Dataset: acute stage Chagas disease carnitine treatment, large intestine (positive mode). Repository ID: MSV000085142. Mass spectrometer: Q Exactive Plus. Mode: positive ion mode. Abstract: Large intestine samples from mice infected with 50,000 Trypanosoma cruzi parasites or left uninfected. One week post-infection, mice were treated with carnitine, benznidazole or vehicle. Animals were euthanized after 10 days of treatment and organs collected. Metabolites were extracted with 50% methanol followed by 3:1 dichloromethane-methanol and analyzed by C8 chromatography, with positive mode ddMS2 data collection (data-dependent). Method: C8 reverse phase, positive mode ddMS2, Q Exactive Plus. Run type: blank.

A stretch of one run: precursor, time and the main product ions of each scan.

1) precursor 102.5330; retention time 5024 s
intense (over 33%): [56.9654	70.0132]
moderate (8 to 33%): [59.0610	79.0182]
faint (up to 8%): [61.0078	88.0237]

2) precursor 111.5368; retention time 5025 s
intense (over 33%): [88.0046	89.0022]
moderate (8 to 33%): [56.9654	69.0453	78.9994	79.9972	88.0236	95.0242	97.0098	98.0075]
faint (up to 8%): [60.0449	68.0079	70.0657	77.0134	79.0184	83.0606]

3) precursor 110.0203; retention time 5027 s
intense (over 33%): [77.9992	87.0044]
moderate (8 to 33%): [69.0452]
faint (up to 8%): [72.9375	96.0096	110.0201]

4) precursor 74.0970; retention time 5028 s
intense (over 33%): [56.0501	74.0969]
moderate (8 to 33%): [57.0341]
faint (up to 8%): [57.0453]

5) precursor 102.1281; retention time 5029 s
intense (over 33%): [56.9654	70.0130	79.0183]
moderate (8 to 33%): [102.1277]
faint (up to 8%): [61.0078	88.0235]

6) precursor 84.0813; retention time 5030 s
intense (over 33%): [84.0811]
moderate (8 to 33%): [56.0502]
faint (up to 8%): [55.0549	57.0535	67.0548]

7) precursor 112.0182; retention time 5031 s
intense (over 33%): [89.0023]
moderate (8 to 33%): [69.0453	79.9970	95.0243	98.0075]
faint (up to 8%): [56.9655	70.0657	77.0132	84.0811	88.0046	94.0403	112.0182]

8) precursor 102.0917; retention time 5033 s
intense (over 33%): [56.9654	70.0131	79.0183]
moderate (8 to 33%): [61.0079]
faint (up to 8%): [88.0234	102.0915]

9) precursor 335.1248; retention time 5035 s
intense (over 33%): [335.1235]
moderate (8 to 33%): [64.9779	266.8983]
faint (up to 8%): [53.9187	56.9654	65.0409	71.0424	91.0541	93.8851	122.9873	198.9129	207.0301]

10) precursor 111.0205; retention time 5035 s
intense (over 33%): [88.0046]
moderate (8 to 33%): [56.9655	78.9993	97.0098]
faint (up to 8%): [60.0450	79.0183	111.0202]

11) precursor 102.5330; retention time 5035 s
intense (over 33%): [56.9654	70.0131	79.0183]
moderate (8 to 33%): [59.0609	61.0078]
faint (up to 8%): [88.0234]

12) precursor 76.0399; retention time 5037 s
intense (over 33%): [58.0658	59.0372	76.0398]
moderate (8 to 33%): [58.0294]
